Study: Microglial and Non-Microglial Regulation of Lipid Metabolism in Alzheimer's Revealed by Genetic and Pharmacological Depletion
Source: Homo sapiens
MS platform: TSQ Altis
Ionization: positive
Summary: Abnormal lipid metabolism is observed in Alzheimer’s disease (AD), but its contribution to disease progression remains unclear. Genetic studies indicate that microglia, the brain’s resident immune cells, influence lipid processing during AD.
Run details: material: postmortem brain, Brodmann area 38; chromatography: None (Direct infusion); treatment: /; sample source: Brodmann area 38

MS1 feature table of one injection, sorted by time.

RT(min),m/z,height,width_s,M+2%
5.30,705.8,3.9e5,17,-
5.30,649.1,3.8e5,306,-
5.30,672.9,3.5e5,13,-
5.30,880.1,2.8e5,14,-
5.33,623.6,3.6e5,10,-
5.33,642.0,3.2e5,30,-
5.33,938.2,3.1e5,5,-
5.33,884.9,3.0e5,7,-
5.34,962.7,3.4e5,292,-
5.34,721.4,3.4e5,8,-
5.34,613.3,3.4e5,46,-
5.34,687.2,3.3e5,50,-
5.34,729.2,2.9e5,23,-
5.36,746.6,7.0e5,16,-
5.36,747.8,6.3e5,11,-
5.36,675.2,5.1e5,29,-
5.36,700.1,4.0e5,6,-
5.36,676.1,3.9e5,273,-
5.36,656.5,3.6e5,297,-
5.36,880.6,3.5e5,319,-
5.36,898.5,3.5e5,14,-
5.36,614.0,3.4e5,276,-
5.36,677.4,3.1e5,286,-
5.36,887.0,3.0e5,13,-
5.36,602.5,2.9e5,29,-
5.36,866.6,2.9e5,48,-
5.36,618.7,2.9e5,18,-
5.36,604.5,2.9e5,300,-
5.37,745.2,5.1e5,14,-
5.37,661.7,3.9e5,14,-
5.37,656.0,3.5e5,18,-
5.37,719.1,3.4e5,14,-
5.37,622.3,3.3e5,41,-
5.37,707.2,3.3e5,7,-
5.37,632.3,3.3e5,10,-
5.37,918.7,2.9e5,15,-
5.37,619.9,2.9e5,17,-
5.38,710.3,5.2e5,14,-
5.38,637.4,4.1e5,296,-
5.38,666.5,3.6e5,285,-
